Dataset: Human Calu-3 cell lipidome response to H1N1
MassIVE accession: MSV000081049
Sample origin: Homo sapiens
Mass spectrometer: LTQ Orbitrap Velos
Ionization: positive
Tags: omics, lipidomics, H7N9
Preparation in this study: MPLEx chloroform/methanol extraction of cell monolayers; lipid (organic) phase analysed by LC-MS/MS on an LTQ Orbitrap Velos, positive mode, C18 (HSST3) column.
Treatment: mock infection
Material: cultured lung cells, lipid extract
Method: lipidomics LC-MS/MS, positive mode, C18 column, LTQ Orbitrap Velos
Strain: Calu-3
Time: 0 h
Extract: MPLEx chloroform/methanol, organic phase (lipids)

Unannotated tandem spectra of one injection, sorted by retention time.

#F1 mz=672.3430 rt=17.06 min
-----
• 664.2651 = 4.7
• 655.3697 = 100.0
• 654.3079 = 17.8
• 631.0609 = 2.7
• 612.4131 = 6.6
• 611.3585 = 3.0
• 609.0823 = 2.6
• 587.0803 = 7.1
• 574.5125 = 3.5
• 544.3364 = 3.4
-----

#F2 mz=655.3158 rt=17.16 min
-----
• 599.2557 = 9.5
• 543.1894 = 56.9
• 487.1274 = 18.4
• 363.1714 = 100.0
• 307.1091 = 74.9
• 256.2917 = 3.4
• 251.0460 = 24.7
• 181.0256 = 30.1
• 169.1960 = 3.3
• 117.0694 = 4.5
-----

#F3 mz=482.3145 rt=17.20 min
-----
• 473.8853 = 2.7
• 465.3578 = 41.9
• 464.2977 = 10.1
• 463.5507 = 3.0
• 422.2173 = 2.3
• 402.9404 = 4.7
• 402.3306 = 90.4
• 283.2044 = 100.0
• 244.0705 = 5.6
• 104.0695 = 3.6
-----

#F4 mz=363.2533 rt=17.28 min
-----
• 346.1195 = 6.6
• 345.0628 = 28.3
• 307.1521 = 9.1
• 265.0466 = 19.3
• 257.2337 = 5.8
• 246.9810 = 100.0
• 195.1232 = 16.3
• 148.9606 = 17.2
• 99.1226 = 28.5
• 89.0726 = 5.1
-----

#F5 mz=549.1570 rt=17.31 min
-----
• 540.7036 = 30.6
• 532.1730 = 100.0
• 531.3846 = 78.7
• 530.5958 = 31.2
• 493.2871 = 17.9
• 491.1362 = 26.9
• 433.2580 = 17.8
• 429.1438 = 25.8
• 309.1555 = 16.4
• 184.0823 = 15.8
-----

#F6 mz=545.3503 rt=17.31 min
-----
• 486.2656 = 13.3
• 340.2923 = 55.7
• 339.2887 = 13.8
• 297.2361 = 3.7
• 203.0875 = 3.5
• 147.9851 = 6.1
• 146.9816 = 100.0
• 135.1150 = 3.7
• 109.1015 = 4.2
• 104.9201 = 3.3
-----

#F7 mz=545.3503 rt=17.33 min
-----
• 536.3915 = 7.3
• 528.1653 = 15.6
• 527.3248 = 17.4
• 513.3088 = 3.2
• 508.9334 = 3.7
• 487.8753 = 3.3
• 487.1686 = 11.9
• 486.2315 = 100.0
• 485.2462 = 36.5
• 483.5512 = 3.3
-----

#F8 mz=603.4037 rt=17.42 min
-----
• 594.4688 = 28.6
• 585.1611 = 75.5
• 566.8869 = 16.3
• 545.4497 = 27.4
• 543.0713 = 39.2
• 518.3160 = 100.0
• 495.8715 = 15.0
• 341.3307 = 26.8
• 319.2937 = 17.2
• 265.2440 = 29.4
-----

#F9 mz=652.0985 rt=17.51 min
-----
• 635.0929 = 100.0
• 634.4706 = 10.0
• 633.1741 = 1.4
• 170.9928 = 12.6
• 142.9856 = 2.2
-----

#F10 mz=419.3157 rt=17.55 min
-----
• 402.1574 = 13.8
• 401.2304 = 32.0
• 376.2543 = 4.1
• 361.0014 = 3.5
• 359.1178 = 7.2
• 342.7701 = 4.0
• 293.0992 = 36.6
• 275.0444 = 100.0
• 149.0343 = 9.2
• 127.0885 = 36.7
-----

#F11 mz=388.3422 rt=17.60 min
-----
• 371.1900 = 10.0
• 370.3031 = 4.3
• 269.2272 = 100.0
• 255.3086 = 1.4
-----

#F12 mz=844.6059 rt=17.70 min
-----
• 826.5341 = 8.9
• 813.4453 = 8.0
• 800.7356 = 6.2
• 785.0222 = 13.9
• 746.6978 = 9.3
• 659.6720 = 100.0
• 611.8118 = 6.1
• 578.7952 = 5.9
• 562.4755 = 6.6
• 505.2124 = 9.9
-----
